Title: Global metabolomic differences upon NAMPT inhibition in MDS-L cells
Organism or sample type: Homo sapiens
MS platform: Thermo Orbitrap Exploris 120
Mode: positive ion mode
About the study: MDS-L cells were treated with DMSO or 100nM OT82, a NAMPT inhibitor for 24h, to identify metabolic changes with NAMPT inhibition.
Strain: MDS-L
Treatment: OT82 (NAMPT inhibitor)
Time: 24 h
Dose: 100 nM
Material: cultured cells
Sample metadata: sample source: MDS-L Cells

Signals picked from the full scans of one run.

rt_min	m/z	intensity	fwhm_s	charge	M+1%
4.46	113.030	6.4e4	2	-	-
4.46	72.937	4.4e4	5	-	-
4.46	302.896	2.8e4	10	-	-
4.46	249.593	2.6e4	4	-	-
4.47	120.027	3.5e4	7	-	-
4.47	301.976	2.9e4	2	-	-
4.47	143.959	6.8e4	1	-	-
4.47	112.021	3.5e4	1	-	-
4.47	96.553	2.7e4	2	-	-
4.47	322.993	2.6e4	4	-	-
4.47	114.027	4.0e4	3	-	-
4.47	137.483	2.8e4	3	-	-
4.47	90.510	2.6e4	2	-	-
4.48	114.972	3.4e5	4	-	-
4.48	69.495	3.5e4	2	-	-
4.48	466.818	3.0e4	2	-	-
4.48	179.991	3.0e4	17	-	-
4.48	200.990	2.7e4	4	-	-
4.49	98.016	7.5e4	4	-	-
4.49	115.964	3.3e5	3	-	-
4.49	118.086	2.9e5	5	-	-
4.50	101.012	8.9e4	4	-	-
4.50	173.985	3.2e4	8	-	-
4.50	252.944	2.5e4	4	-	-
4.51	143.959	8.5e4	7	-	-
4.51	94.547	3.9e4	5	-	-
4.51	119.517	3.1e4	5	-	-
4.51	593.158	3.0e4	5	-	-
4.51	127.075	3.0e4	9	-	-
4.51	180.065	2.8e4	2	-	-
4.51	281.248	2.7e4	3	-	-
4.51	70.013	2.7e5	10	-	-
4.51	172.996	4.3e4	11	-	-
4.51	201.991	3.3e4	2	-	-
4.51	68.993	3.7e5	1	-	-
4.52	108.015	3.2e4	6	-	-
4.52	256.264	2.8e4	15	-	-
4.52	115.964	2.6e5	1	-	-
4.52	153.091	3.1e4	10	-	-
4.53	68.993	4.1e5	2	-	-
